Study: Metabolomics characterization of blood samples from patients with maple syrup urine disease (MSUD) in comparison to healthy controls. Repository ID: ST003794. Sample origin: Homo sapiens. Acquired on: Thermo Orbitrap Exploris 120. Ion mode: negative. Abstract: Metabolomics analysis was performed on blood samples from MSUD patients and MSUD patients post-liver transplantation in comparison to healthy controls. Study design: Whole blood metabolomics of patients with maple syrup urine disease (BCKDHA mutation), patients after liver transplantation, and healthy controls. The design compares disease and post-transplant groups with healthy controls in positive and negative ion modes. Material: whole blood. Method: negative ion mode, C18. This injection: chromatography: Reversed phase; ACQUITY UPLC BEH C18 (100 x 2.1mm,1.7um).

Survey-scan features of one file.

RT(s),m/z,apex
425,180.8412,3.8e5
426,201.8583,3.8e5
426,780.4685,3.8e5
426,231.9313,3.7e5
426,134.8875,3.5e5
426,257.8186,3.0e5
426,469.6941,3.0e5
426,722.5121,2.2e6
426,258.9006,1.3e6
426,171.0655,2.9e5
427,132.8668,2.6e6
427,146.9311,1.5e6
427,158.9366,1.3e6
427,115.8959,1.2e6
427,115.9149,5.0e5
427,102.9367,3.9e5
427,158.9670,6.5e5
427,423.7897,4.8e5
427,98.9480,3.9e5
428,338.8124,1.5e6
428,169.8332,7.2e5
428,124.9233,6.1e5
428,218.9307,5.2e5
428,187.9775,4.2e5
428,324.7622,3.8e5
428,745.5002,3.0e5
429,572.4804,9.3e5
429,167.8359,6.9e5
429,599.4995,5.2e5
429,421.7925,4.5e5
429,365.8311,4.3e5
429,497.7218,3.6e5
429,99.0189,3.4e5
429,479.7509,3.1e5
429,146.9991,1.6e6
430,206.9210,7.4e5
430,170.9434,6.1e5
430,305.8483,5.3e5
430,296.8005,3.4e5
430,180.9723,3.2e5
430,117.9180,2.6e6
430,204.9240,2.1e6
430,128.9586,2.0e6
430,320.8415,1.3e6
430,322.8385,1.3e6
430,98.9381,1.1e6
430,354.7865,1.0e6
430,145.9227,1.0e6
430,231.9432,9.3e5
430,158.9827,7.8e5
430,118.9233,7.6e5
430,179.8916,7.4e5
430,363.8343,7.3e5
430,264.8801,6.3e5
430,355.7753,6.3e5
430,299.8135,4.5e5
430,134.8987,3.6e5
431,212.8388,8.4e5
431,145.9488,8.4e5
431,245.8931,6.8e5
431,289.9019,4.7e5
431,142.9280,4.4e5
431,489.6630,3.7e5
431,547.6213,3.3e5
431,405.8187,3.1e5
431,330.8702,3.1e5
431,326.7593,7.2e5
431,119.9227,6.9e5
431,380.7969,6.1e5
431,378.7998,4.8e5
431,481.7480,4.2e5
431,586.6199,4.0e5
431,555.6801,3.5e5
431,539.7063,3.2e5
432,132.8992,2.3e6
432,179.9019,2.1e6
432,154.8799,1.3e6
432,147.9621,1.1e6
432,119.9697,6.2e5
432,92.9098,6.2e5
432,349.8573,4.2e5
432,94.9408,3.7e5
432,331.8513,3.4e5
432,244.8765,3.0e5
432,483.7451,3.0e5
432,440.7522,2.9e5
432,293.8228,2.1e6
432,313.7909,1.7e6
432,454.7293,6.7e5
432,92.9440,6.5e5
432,276.8324,6.1e5
432,456.7264,5.4e5
432,512.6872,5.3e5
432,588.6166,4.5e5
432,304.8321,4.2e5
432,766.5382,4.0e5
432,621.5535,4.0e5
432,230.8995,3.3e5
432,82.9780,3.2e5
432,119.9507,3.1e5
